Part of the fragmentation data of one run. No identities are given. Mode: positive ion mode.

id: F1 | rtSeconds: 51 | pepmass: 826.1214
mass/charge  Relative
146.0585  4
188.0694  44
189.0741  7
203.0549  1
205.0968  14
227.0802  1
540.0077  1
558.0226  1
621.9435  4
622.0299  100
622.9556  1
623.0276  15
624.0375  3
643.9962  2
$$$$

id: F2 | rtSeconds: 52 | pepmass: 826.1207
mass/charge  Relative
146.0571  6
159.0893  2
188.0689  47
189.0746  5
205.0960  10
206.1002  2
477.9930  1
540.0025  3
621.8643  1
622.0285  100
623.0314  14
624.0336  4
644.0090  1
$$$$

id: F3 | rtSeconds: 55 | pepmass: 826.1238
mass/charge  Relative
146.0631  5
159.0956  4
188.0690  70
189.0745  6
203.0434  8
205.0962  13
206.1034  5
540.0189  5
557.4406  4
622.0298  100
622.9836  4
623.0276  15
644.0095  10
$$$$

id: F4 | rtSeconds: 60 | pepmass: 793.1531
mass/charge  Relative
137.0942  4
154.1210  30
155.1217  3
172.1320  100
173.1358  10
622.0283  1
$$$$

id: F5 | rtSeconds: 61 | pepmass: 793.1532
mass/charge  Relative
137.0934  4
154.1210  29
155.1203  3
172.1317  100
173.1344  12
$$$$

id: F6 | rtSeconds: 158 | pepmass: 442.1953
mass/charge  Relative
101.0156  4
195.0936  42
196.0871  7
209.1046  15
220.0801  6
220.9126  4
223.1197  7
250.1304  8
250.9782  3
264.1460  4
265.1466  3
266.1644  100
267.1668  13
278.1655  4
442.1989  4
$$$$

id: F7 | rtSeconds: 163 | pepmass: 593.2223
mass/charge  Relative
239.1066  4
266.1273  4
350.9251  5
360.1317  9
375.1556  5
400.1661  5
417.1900  100
418.1974  42
$$$$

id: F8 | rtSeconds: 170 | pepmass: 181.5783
mass/charge  Relative
121.0301  32
122.0389  61
137.0274  35
147.0340  48
148.0235  30
148.0542  100
158.0395  22
159.0517  17
163.0288  28
164.0424  20
171.0509  17
172.0573  18
175.0279  29
176.0146  34
176.0473  53
177.0196  25
177.0555  21
178.0241  25
179.0614  35
180.0323  19
$$$$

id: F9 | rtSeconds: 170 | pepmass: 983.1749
mass/charge  Relative
261.1007  2
318.1597  30
319.1614  5
362.1491  100
363.1526  19
364.1551  3
$$$$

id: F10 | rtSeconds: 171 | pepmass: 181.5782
mass/charge  Relative
121.0307  53
122.0388  72
147.0313  59
148.0187  63
148.0536  100
149.0528  31
150.0322  30
162.0331  30
163.0323  47
164.0452  75
173.0515  30
175.0291  67
175.0674  62
176.0112  69
176.0478  70
177.0216  61
177.0573  36
178.0278  31
179.0614  32
$$$$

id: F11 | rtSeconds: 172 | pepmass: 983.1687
mass/charge  Relative
261.1026  2
318.1595  28
319.1617  6
362.1495  100
363.1519  18
364.1572  2
$$$$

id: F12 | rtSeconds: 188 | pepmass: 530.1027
mass/charge  Relative
110.0581  7
111.0747  4
126.0566  10
138.0533  29
139.0544  8
166.1277  4
170.0231  33
172.0199  5
181.0603  5
185.0500  13
189.0832  4
318.1594  4
321.0839  5
354.0710  100
355.0727  26
356.0699  7
$$$$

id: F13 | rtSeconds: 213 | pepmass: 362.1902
mass/charge  Relative
181.0120  5
190.0490  5
193.0397  5
205.0749  8
206.0774  8
221.0813  7
233.0616  10
251.0809  8
255.1048  4
260.0876  5
261.1022  100
262.1057  15
273.0937  4
277.0937  9
301.1234  5
316.1470  5
316.6555  4
318.1595  37
319.1702  9
$$$$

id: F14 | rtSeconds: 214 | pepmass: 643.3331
mass/charge  Relative
602.0477  3
643.3350  100
$$$$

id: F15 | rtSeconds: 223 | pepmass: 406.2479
mass/charge  Relative
91.0552  2
110.0727  2
117.0749  2
133.0768  3
137.0598  2
147.0771  6
148.0863  45
163.0753  2
168.0099  3
186.0261  2
200.0364  56
228.0207  2
228.0685  100
229.0668  2
254.0868  2
271.1061  13
339.2142  3
$$$$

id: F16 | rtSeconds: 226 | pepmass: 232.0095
mass/charge  Relative
92.0348  3
106.0302  2
121.0372  7
122.0230  8
122.0458  3
133.0365  17
134.0452  100
135.0476  10
145.0316  9
149.0324  71
150.0398  36
164.0030  5
165.0078  9
181.0077  5
182.0121  7
184.0430  11
199.0294  40
200.0368  57
201.0395  4
207.0307  2
215.0094  3
232.0059  22
$$$$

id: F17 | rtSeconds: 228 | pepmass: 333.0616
mass/charge  Relative
168.0833  5
182.0820  6
185.0736  8
198.0779  21
212.0956  14
213.1009  22
225.0662  8
226.0727  36
227.0740  14
227.1089  16
229.0977  15
238.0795  6
240.0872  30
241.0948  100
242.0980  17
255.1130  34
256.1103  7
268.0804  6
283.1064  30
284.1119  7
331.2099  6
333.0612  23
$$$$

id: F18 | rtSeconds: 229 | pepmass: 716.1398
mass/charge  Relative
138.0578  7
153.0861  6
190.0479  6
192.0602  45
207.0446  7
222.0195  39
223.0228  8
224.0147  5
253.9697  5
253.9917  12
311.0776  7
333.0620  84
334.0624  12
335.0583  6
388.0494  18
390.0537  5
406.0636  100
407.0652  15
408.0561  5
422.7913  12
$$$$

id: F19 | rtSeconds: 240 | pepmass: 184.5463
mass/charge  Relative
80.0487  3
82.0658  4
90.9022  3
96.0525  4
106.0634  3
108.0438  3
110.0572  16
118.9436  3
122.0583  4
134.0459  11
136.0366  22
137.0147  55
138.0216  9
138.0533  45
152.0724  4
154.0478  6
165.0109  44
166.0171  100
167.0201  6
168.0101  6
$$$$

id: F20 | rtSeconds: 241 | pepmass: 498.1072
mass/charge  Relative
107.0489  7
113.0196  2
117.0727  1
131.0462  2
141.0171  11
145.0638  18
158.9744  38
159.9805  1
160.9711  16
161.9772  2
162.0213  2
196.9883  8
197.9981  1
198.9858  5
256.0627  3
291.0322  100
292.0327  13
293.0287  53
294.0376  5
295.0301  1
$$$$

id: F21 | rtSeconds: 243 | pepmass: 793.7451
mass/charge  Relative
169.1288  7
183.1475  33
185.0515  9
185.0875  8
197.1232  7
203.0611  7
211.1410  27
213.0840  100
214.0851  15
228.1639  8
230.1096  10
231.0520  10
256.1230  6
284.1179  32
285.1248  10
339.1994  29
340.2007  12
399.1483  6
443.1381  8
514.1748  24
763.9151  10
764.4271  14
$$$$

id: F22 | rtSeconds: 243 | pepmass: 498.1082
mass/charge  Relative
86.0335  4
107.0486  12
131.0459  4
145.0638  13
158.9751  18
159.0237  4
159.9785  5
160.9705  14
196.9891  9
244.0805  3
291.0313  100
292.0359  13
293.0284  51
294.0307  5
345.1255  4
382.9752  4
$$$$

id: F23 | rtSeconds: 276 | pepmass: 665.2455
mass/charge  Relative
101.0218  6
187.0855  6
188.0688  38
205.0968  26
228.0954  7
231.0748  9
232.0834  16
233.0912  40
241.0967  8
269.0959  9
291.1001  24
297.0892  7
297.1205  8
315.0382  8
315.0969  78
315.1315  100
316.1047  12
316.1366  18
333.1076  14
443.1431  11
444.1432  9
528.1946  7
$$$$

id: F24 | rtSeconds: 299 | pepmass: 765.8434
mass/charge  Relative
110.0691  27
120.0789  72
129.1013  31
130.0631  10
136.0722  10
144.0802  8
159.0890  39
162.0874  13
173.0907  7
199.1064  9
207.1115  100
208.1162  9
233.1625  9
235.1057  31
244.0891  10
267.1511  19
295.1436  10
310.1768  13
315.1299  9
364.1689  11
382.1758  16
536.2570  8
$$$$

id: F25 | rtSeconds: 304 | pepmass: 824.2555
mass/charge  Relative
110.0701  12
120.0782  58
121.0829  6
129.0998  20
130.0641  7
136.0729  14
144.0799  5
159.0883  17
162.0885  10
187.0691  11
207.1115  100
208.1140  13
227.1037  8
235.1070  31
240.1383  5
244.0988  6
267.1475  9
310.1743  10
355.1957  6
364.1618  7
382.1672  7
536.2819  5
$$$$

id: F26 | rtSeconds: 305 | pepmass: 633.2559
mass/charge  Relative
187.0806  7
190.0889  7
205.0953  9
227.1166  9
273.1208  7
283.1064  6
284.1252  9
286.1291  10
287.1341  9
299.1397  100
300.1360  19
301.1222  11
309.1200  5
315.1305  8
317.1131  7
320.1317  5
327.1272  10
411.1613  6
427.1544  8
428.1608  9
429.1683  9
633.2556  32
$$$$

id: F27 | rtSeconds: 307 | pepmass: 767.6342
mass/charge  Relative
110.0693  9
120.0782  42
121.0834  5
129.0990  22
130.0638  11
136.0764  15
141.0654  6
159.0902  25
162.0904  11
173.0909  8
184.0695  6
187.0719  7
201.0894  6
207.1109  100
208.1147  12
226.1192  8
227.1002  10
233.1651  6
235.1060  24
244.0934  9
270.1060  6
310.1745  7
$$$$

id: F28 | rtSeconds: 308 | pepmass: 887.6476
mass/charge  Relative
110.0701  7
120.0797  58
129.1006  21
136.0732  11
141.0655  8
159.0906  17
162.0888  9
187.0688  7
207.1126  100
208.1139  10
227.1040  6
233.1644  6
235.1070  27
244.0914  7
310.1768  11
355.1983  8
364.1608  12
382.1704  9
387.1885  8
451.1695  7
473.1414  8
536.2711  6
$$$$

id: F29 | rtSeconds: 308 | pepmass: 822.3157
mass/charge  Relative
110.0703  12
120.0782  55
129.1007  26
130.0644  7
136.0737  15
144.0782  9
159.0882  19
162.0876  11
173.1282  6
182.0770  10
207.1112  100
208.1150  16
227.1010  7
235.1051  36
244.0924  10
258.1083  7
267.1507  7
310.1726  10
315.1248  6
355.1977  7
364.1643  6
382.1774  7
$$$$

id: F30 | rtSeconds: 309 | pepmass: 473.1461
mass/charge  Relative
111.1123  3
217.1933  3
262.9702  3
267.0616  3
331.2145  3
334.1388  3
341.2284  4
409.1218  7
409.1729  100
410.1702  15
425.1205  3
473.1460  55
$$$$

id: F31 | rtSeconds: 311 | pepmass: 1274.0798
mass/charge  Relative
101.0683  14
120.0790  9
129.0995  24
136.0730  15
195.0737  9
226.1164  29
230.1127  100
231.1154  9
247.1402  10
337.1465  9
341.1446  9
354.1768  20
358.1708  67
359.1740  10
462.2179  33
469.2012  20
575.3053  20
598.2488  11
729.2827  9
761.3999  27
762.4063  9
874.4885  15
$$$$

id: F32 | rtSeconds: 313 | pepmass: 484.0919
mass/charge  Relative
91.0544  4
113.0196  2
128.0590  3
129.0682  24
130.0704  3
141.0183  6
146.0439  2
158.9756  100
159.0309  2
159.9776  12
160.9723  43
161.9722  3
192.0488  2
198.9884  4
205.0986  2
210.0584  2
240.0527  2
249.0059  2
275.0376  33
276.0446  4
277.0358  13
278.0312  2
$$$$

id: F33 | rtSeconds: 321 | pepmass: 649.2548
mass/charge  Relative
110.0697  10
120.0796  6
136.0731  6
159.0857  6
205.1008  5
211.0696  5
226.1130  5
252.1091  5
255.1074  5
271.1090  5
271.1436  7
285.1232  4
299.1370  100
300.1436  25
301.1112  5
301.1394  8
325.1123  5
326.1240  13
327.1329  7
428.1622  5
429.1606  5
649.2513  4
$$$$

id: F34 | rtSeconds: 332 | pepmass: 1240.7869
mass/charge  Relative
120.0794  14
129.1010  8
136.0743  15
141.1002  8
169.0953  20
191.1007  7
216.0972  7
229.1174  5
230.1127  4
247.1439  4
270.1469  16
283.1408  5
288.1549  100
289.1558  14
290.1574  4
311.1678  5
398.2013  5
416.2106  17
422.1991  5
440.2130  18
441.2266  7
643.7836  4
$$$$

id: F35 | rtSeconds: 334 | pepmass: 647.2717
mass/charge  Relative
190.0841  10
205.0936  5
255.1135  5
271.1098  3
273.1151  3
285.1259  5
286.1302  3
287.1348  4
299.1374  100
300.1417  15
301.1181  10
303.1284  5
327.1267  4
328.1408  3
329.1495  4
331.1356  5
347.1579  5
411.1526  6
441.1627  12
443.1823  10
444.1867  8
647.2769  18
$$$$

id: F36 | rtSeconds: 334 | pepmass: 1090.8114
mass/charge  Relative
120.0781  40
129.1011  28
136.0731  51
141.1042  11
169.0956  31
173.0916  11
173.1231  14
187.1076  30
216.0965  13
219.1485  14
230.1094  19
234.1239  14
251.1007  14
254.1508  11
270.1418  25
283.1432  19
288.1543  100
289.1598  11
398.1684  16
416.2127  15
440.2115  27
511.2527  11
$$$$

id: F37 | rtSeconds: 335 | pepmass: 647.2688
mass/charge  Relative
190.0854  6
205.0977  6
255.1124  9
271.0994  3
271.1407  6
283.1066  4
285.1227  4
286.1281  4
299.1373  100
300.1402  15
301.1230  5
301.1526  3
303.1273  5
317.1109  3
326.1263  3
327.1283  3
331.1234  3
413.1651  4
441.1670  7
443.1754  8
645.2534  4
647.2722  15
$$$$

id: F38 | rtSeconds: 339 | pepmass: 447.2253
mass/charge  Relative
95.0473  5
146.1103  5
149.0353  6
175.0159  85
176.0187  7
211.0731  7
216.9727  8
231.0804  24
232.0814  8
253.1329  5
275.0622  21
331.1312  100
332.1308  14
333.1421  6
339.2249  8
349.1465  6
387.1997  14
409.1775  22
$$$$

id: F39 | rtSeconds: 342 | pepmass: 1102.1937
mass/charge  Relative
120.0792  31
129.1003  15
130.0470  10
136.0742  47
147.0742  21
169.0955  9
187.1039  10
216.0963  16
230.1073  10
248.1245  54
270.1471  9
276.1330  14
288.1566  17
398.2007  24
416.2126  100
417.2164  18
437.1932  11
440.2099  20
441.2165  12
455.2198  9
556.2758  8
702.3311  9
$$$$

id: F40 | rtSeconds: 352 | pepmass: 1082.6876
mass/charge  Relative
120.0787  58
129.1006  31
136.0741  63
141.0988  20
169.0969  28
187.1052  28
201.1192  12
209.0922  12
216.0947  26
230.1136  16
248.1232  18
269.1226  12
270.1406  24
288.1525  100
311.1361  13
383.1932  12
398.1676  13
416.2121  54
418.2278  13
422.2077  13
440.2101  32
537.2836  12
$$$$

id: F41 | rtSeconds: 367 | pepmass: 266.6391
mass/charge  Relative
104.1059  34
112.9889  9
113.9930  9
125.0004  9
135.0415  29
136.9296  9
137.0571  7
145.1033  8
149.0089  6
153.0534  29
154.9412  7
162.9423  9
167.0662  32
172.9514  8
180.9558  11
184.0714  65
190.9631  26
198.9705  14
216.9765  29
223.1323  100
224.1357  11
228.9850  6
$$$$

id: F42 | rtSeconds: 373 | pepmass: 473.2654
mass/charge  Relative
83.0491  2
91.0443  2
147.1172  2
175.0145  55
181.0211  3
227.0470  4
231.0763  12
246.9873  2
249.0870  3
275.0696  17
331.0592  3
331.1284  100
332.1329  19
333.1301  2
387.1317  2
387.1912  16
388.1963  8
$$$$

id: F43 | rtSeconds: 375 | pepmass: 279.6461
mass/charge  Relative
86.0935  9
98.9823  14
104.1058  24
118.9188  6
124.9982  44
128.9863  13
136.9287  23
146.9935  7
151.0164  6
154.9418  26
162.9449  17
165.0057  6
166.0615  8
172.9506  11
180.9558  19
181.0259  20
184.0714  100
190.9621  25
198.9721  12
210.9691  6
216.9765  37
240.0980  20
$$$$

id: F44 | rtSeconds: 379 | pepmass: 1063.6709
mass/charge  Relative
104.1052  20
184.0715  40
185.0752  2
258.1093  1
483.2463  2
502.3273  5
503.3312  1
520.3380  100
521.3416  25
522.3440  4
526.3278  4
527.3307  1
534.3544  1
542.3209  5
543.3241  2
544.3378  95
545.3416  26
546.3439  4
558.3551  1
623.4388  1
647.4383  1
1063.6714  27
$$$$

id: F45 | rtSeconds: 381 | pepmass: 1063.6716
mass/charge  Relative
104.1053  23
105.1080  1
184.0716  47
185.0751  3
258.1091  2
483.2477  5
484.2503  1
502.3276  5
503.3309  2
520.3384  100
521.3416  25
522.3450  4
526.3290  4
527.3319  1
534.3551  1
542.3213  11
543.3239  3
544.3386  94
545.3416  27
546.3442  5
558.3544  1
1063.6715  18
$$$$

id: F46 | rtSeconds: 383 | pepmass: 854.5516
mass/charge  Relative
86.0946  1
104.1058  33
105.1070  1
146.9799  4
184.0715  2
337.2744  2
483.2460  81
484.2508  22
485.2520  2
542.1940  1
542.3203  100
543.3229  30
544.2844  1
544.3292  4
$$$$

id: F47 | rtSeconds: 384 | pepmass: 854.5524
mass/charge  Relative
104.1059  37
105.1067  3
146.9795  11
173.1386  3
184.0688  7
207.0953  3
207.1175  3
483.2490  100
484.2509  17
485.2535  10
507.2299  3
542.3225  96
543.3200  31
544.3181  5
$$$$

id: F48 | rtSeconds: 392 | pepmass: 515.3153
mass/charge  Relative
86.0953  3
104.1054  57
105.1093  3
146.9805  17
181.0258  3
184.0726  11
198.9665  4
216.9771  7
240.0986  6
308.9429  2
313.2730  32
314.2754  4
334.9570  3
415.2173  3
419.1867  3
437.1958  3
449.1979  7
459.2477  100
460.2531  4
478.2612  6
478.3293  19
479.3307  6
$$$$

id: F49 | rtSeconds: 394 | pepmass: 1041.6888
mass/charge  Relative
104.1055  21
184.0719  44
185.0744  2
258.1087  2
478.3278  5
479.3325  1
496.3387  100
497.3425  23
498.3462  4
510.3554  2
528.3447  5
529.3464  1
546.3548  93
547.3583  26
548.3613  5
560.3690  1
599.4408  1
1041.6891  20
$$$$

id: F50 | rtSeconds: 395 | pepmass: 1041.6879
mass/charge  Relative
104.1051  30
184.0720  61
185.0757  3
258.1096  2
459.2477  6
478.3280  7
485.2663  2
496.3388  100
497.3399  24
498.3436  5
510.3494  2
518.3205  11
519.3268  3
528.3414  5
544.3372  6
545.3426  2
546.3542  94
547.3580  29
548.3589  5
560.3671  2
649.4516  2
1041.6886  11
$$$$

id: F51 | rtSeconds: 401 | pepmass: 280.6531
mass/charge  Relative
104.1056  39
112.9896  25
118.9215  9
124.9984  10
131.0006  6
136.9318  16
139.0298  6
150.0318  5
154.9403  9
162.9462  10
163.0151  6
172.9506  17
180.9544  16
184.0717  100
185.0728  8
190.9609  24
192.9592  9
198.9676  14
210.9680  11
216.9751  33
228.9749  11
258.0419  10
$$$$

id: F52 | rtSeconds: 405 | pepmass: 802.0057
mass/charge  Relative
86.0997  3
104.1051  38
105.1058  2
146.9764  2
184.0718  100
185.0769  13
240.1028  2
339.2974  3
443.2588  5
445.2697  8
446.2734  2
485.2070  2
485.2651  14
486.2642  5
502.3240  9
503.3411  3
504.3382  12
505.3462  5
522.3494  5
544.3378  15
545.3386  3
560.3010  2
$$$$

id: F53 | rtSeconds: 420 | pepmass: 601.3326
mass/charge  Relative
86.0962  3
104.1060  15
119.0495  4
125.0012  6
155.0096  14
173.0176  3
184.0715  61
185.0745  4
196.1341  3
214.1434  13
215.1486  4
258.1174  4
267.2621  5
289.2118  9
310.3126  13
311.3166  5
341.3036  100
342.3052  26
343.3006  4
385.3791  4
598.3881  6
599.3927  4
$$$$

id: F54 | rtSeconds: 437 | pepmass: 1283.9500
mass/charge  Relative
104.1053  6
184.0717  100
185.0755  10
186.0728  1
487.2804  4
496.3305  1
506.3545  3
507.3618  1
524.2693  2
524.3682  32
525.3749  10
526.3732  3
546.3516  4
758.5366  2
760.5823  25
761.5831  12
762.5982  2
774.6081  1
782.5656  2
833.5785  2
835.6689  1
1283.9388  9
$$$$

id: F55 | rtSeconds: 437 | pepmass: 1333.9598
mass/charge  Relative
86.0900  2
104.1058  9
133.0965  2
184.0713  100
185.0757  7
487.2710  2
488.2856  2
520.3586  2
524.3018  2
524.3688  34
525.3720  10
546.3518  9
547.3494  3
782.5660  6
783.5764  4
809.5745  2
810.5964  22
811.6049  4
812.6091  4
832.5720  3
833.5696  2
1333.9706  7
$$$$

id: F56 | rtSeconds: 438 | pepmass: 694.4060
mass/charge  Relative
89.0592  13
99.0730  6
103.0163  6
104.1036  7
124.9960  5
133.0867  12
145.0633  12
147.0460  100
147.0999  11
148.0551  8
149.0453  8
165.0554  7
177.1114  9
184.0702  62
185.0668  8
189.0937  19
191.0729  29
233.1207  8
235.0972  16
236.0981  5
239.0925  35
341.3078  6
$$$$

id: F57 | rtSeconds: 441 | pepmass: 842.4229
mass/charge  Relative
80.0613  6
104.1061  8
119.0491  7
125.0016  6
133.0836  25
143.1052  5
145.0641  11
146.9799  17
147.0466  12
177.1073  6
184.0720  100
185.0765  7
281.0490  14
299.0601  95
300.0571  12
301.0627  13
487.2838  7
504.3504  11
507.3916  6
600.5162  10
782.5720  9
783.5712  12
$$$$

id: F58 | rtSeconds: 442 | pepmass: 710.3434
mass/charge  Relative
87.0473  3
104.1059  7
133.0866  6
147.0449  8
184.0724  31
187.1308  4
191.0707  6
195.0475  4
207.1027  4
281.0518  16
282.0469  5
299.0594  100
300.0614  22
301.0577  18
302.0591  3
323.0964  4
325.0795  8
339.2172  4
359.0276  3
478.3271  3
707.4780  9
708.4950  3
$$$$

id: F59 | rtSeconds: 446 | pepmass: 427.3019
mass/charge  Relative
95.0868  5
124.9966  10
130.9998  6
140.9810  7
159.1258  5
162.9420  5
163.0137  14
170.9935  5
184.0713  13
189.0067  7
215.0221  4
216.9757  12
225.0413  5
294.2033  4
313.2044  5
337.1986  4
339.2200  6
343.1919  19
344.1903  9
361.2038  6
362.2084  7
427.3006  100
$$$$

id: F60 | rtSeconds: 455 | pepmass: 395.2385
mass/charge  Relative
93.0697  5
109.0927  5
121.0490  5
124.9976  14
155.9727  8
169.0146  5
181.0260  5
184.0714  100
185.0737  6
237.2484  5
261.0539  5
262.2475  15
263.2572  7
264.2607  7
393.2271  5
$$$$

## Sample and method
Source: Homo sapiens
MS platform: maXis
Material: plasma
Study: S aureus infection biomarkers
Keywords: GNPS, Metabolomics, plasma, human
